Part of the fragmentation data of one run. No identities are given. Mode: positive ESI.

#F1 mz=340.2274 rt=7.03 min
m/z = 135.003,159.069,162.061,184.074,186.056,198.086,201.078,214.087,238.123,340.226
Abundance = 7,23,16,25,24,13,8,10,7,100

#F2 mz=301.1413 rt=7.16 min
m/z = 101.080,159.069,175.064,178.100,200.070,214.084,256.136,282.279
Abundance = 34,81,83,32,77,100,35,31

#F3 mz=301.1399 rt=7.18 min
m/z = 159.068,172.075,191.134,200.071,219.084,256.136
Abundance = 82,78,48,55,47,100

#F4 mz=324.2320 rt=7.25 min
m/z = 158.062,159.068,172.074,184.073,185.082,186.091,198.090,210.090,214.124,324.231
Abundance = 2,31,31,18,10,15,24,4,3,100

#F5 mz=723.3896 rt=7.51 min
m/z = 90.979,135.002,184.075,226.954,251.048,376.008,525.228,553.262,723.389
Abundance = 4,11,15,6,6,4,100,14,67

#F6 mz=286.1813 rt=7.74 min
m/z = 118.067,124.096,146.060,175.063,186.057,200.070,286.181
Abundance = 10,8,17,53,60,9,100

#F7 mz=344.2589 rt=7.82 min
m/z = 116.994,159.068,162.054,175.064,186.092,326.250,344.259
Abundance = 5,35,8,5,13,11,100

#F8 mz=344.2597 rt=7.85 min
m/z = 105.034,159.067,172.076,240.235,344.256
Abundance = 5,16,5,11,100

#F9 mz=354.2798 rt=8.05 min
m/z = 159.068,172.074,173.081,186.088,214.122,242.154,270.188,298.220,352.259,354.278
Abundance = 6,11,4,2,1,1,1,1,1,100

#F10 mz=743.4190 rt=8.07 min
m/z = 135.005,164.011,200.951,357.114,358.122,375.127,409.293,545.258,600.498,743.417
Abundance = 4,4,7,38,9,4,20,12,5,100

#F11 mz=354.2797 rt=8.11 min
m/z = 135.000,159.068,172.074,186.092,214.125,242.156,298.208,354.278
Abundance = 1,7,19,4,2,2,1,100

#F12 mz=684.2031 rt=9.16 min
m/z = 147.066,207.033,221.084,281.050,295.105,341.019,355.071,359.027,400.984,429.089
Abundance = 38,18,43,26,14,100,48,11,13,45

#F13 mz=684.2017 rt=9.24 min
m/z = 147.065,207.031,221.083,281.051,341.017,355.068,357.066,400.982,429.086,431.084
Abundance = 52,42,57,37,100,75,22,19,56,13

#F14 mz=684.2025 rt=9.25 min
m/z = 147.066,207.033,221.086,266.999,281.053,295.104,341.018,355.070,400.987,430.087
Abundance = 41,31,56,23,33,12,100,57,11,53

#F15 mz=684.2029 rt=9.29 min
m/z = 74.046,147.067,207.033,221.084,266.999,281.048,341.017,355.071,400.991,429.090
Abundance = 12,46,40,31,28,28,100,51,14,52

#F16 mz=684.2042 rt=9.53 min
m/z = 147.065,207.033,221.084,267.000,281.048,341.017,355.069,356.069,400.987,429.088
Abundance = 28,29,55,23,26,100,43,18,10,67

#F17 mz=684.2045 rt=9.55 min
m/z = 73.045,147.065,207.032,221.083,266.998,281.050,341.016,355.069,429.085,430.087
Abundance = 14,53,25,50,32,30,100,66,59,16

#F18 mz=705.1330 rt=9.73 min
m/z = 158.967,200.949,226.947,362.914,394.237,464.310,628.834,691.459,703.417,705.124
Abundance = 6,7,10,6,5,7,6,5,7,100

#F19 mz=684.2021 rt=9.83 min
m/z = 73.046,147.066,207.031,221.084,266.999,281.051,341.017,355.069,429.088,430.089
Abundance = 17,50,35,48,30,23,100,65,54,24

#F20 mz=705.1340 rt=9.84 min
m/z = 90.977,107.973,200.954,226.950,270.977,310.933,362.931,678.430,703.210,705.129
Abundance = 9,7,9,19,5,5,6,5,5,100

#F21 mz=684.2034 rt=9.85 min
m/z = 73.046,147.065,207.031,221.082,266.998,281.050,341.016,355.068,400.984,429.086
Abundance = 20,36,44,80,27,26,100,53,16,62

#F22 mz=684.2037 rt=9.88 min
m/z = 73.045,147.064,207.030,221.082,266.998,281.050,341.015,355.066,356.067,429.084
Abundance = 17,49,33,57,24,29,100,56,19,53

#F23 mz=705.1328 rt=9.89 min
m/z = 90.976,148.961,226.950,287.100,366.935,430.827,437.940,667.907,703.482,705.124
Abundance = 8,5,14,3,4,5,3,4,8,100

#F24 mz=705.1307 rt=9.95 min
m/z = 90.975,158.962,200.956,226.951,336.923,430.915,638.848,671.464,703.463,705.129
Abundance = 4,4,4,23,6,4,3,3,6,100

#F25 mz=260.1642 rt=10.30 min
m/z = 135.010,175.064,189.076,202.087,260.167
Abundance = 5,68,8,3,100

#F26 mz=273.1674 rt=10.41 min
m/z = 88.075,108.059,160.100,190.106,273.165
Abundance = 6,6,7,5,100

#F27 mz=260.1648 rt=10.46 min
m/z = 120.102,146.064,175.061,188.071,260.162
Abundance = 3,4,36,7,100

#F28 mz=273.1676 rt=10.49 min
m/z = 109.099,159.072,175.062,188.069,231.123,273.166
Abundance = 5,9,6,6,6,100

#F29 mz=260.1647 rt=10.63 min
m/z = 103.053,123.081,129.062,135.074,137.074,147.064,175.061,193.046,200.104,260.161
Abundance = 2,3,3,2,3,4,50,3,2,100

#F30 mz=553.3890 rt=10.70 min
m/z = 263.196,313.178,314.181,550.625,551.627,553.385
Abundance = 6,100,14,8,69,54

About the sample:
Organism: Pseudomonas aeruginosa
Instrument: impact HD
Time: 48 h
Extract: ethyl acetate:methanol 1:1
Origin: cystic fibrosis clinical isolate
Medium: dialyzed bovine submaxillary mucin SCFM2 artificial sputum medium
Strain: mFLRO1
Title: Pseudomonas aeruginosa Strains in dBSM SCFM2
Tags: strains, artificial sputum medium, workflow example
Repository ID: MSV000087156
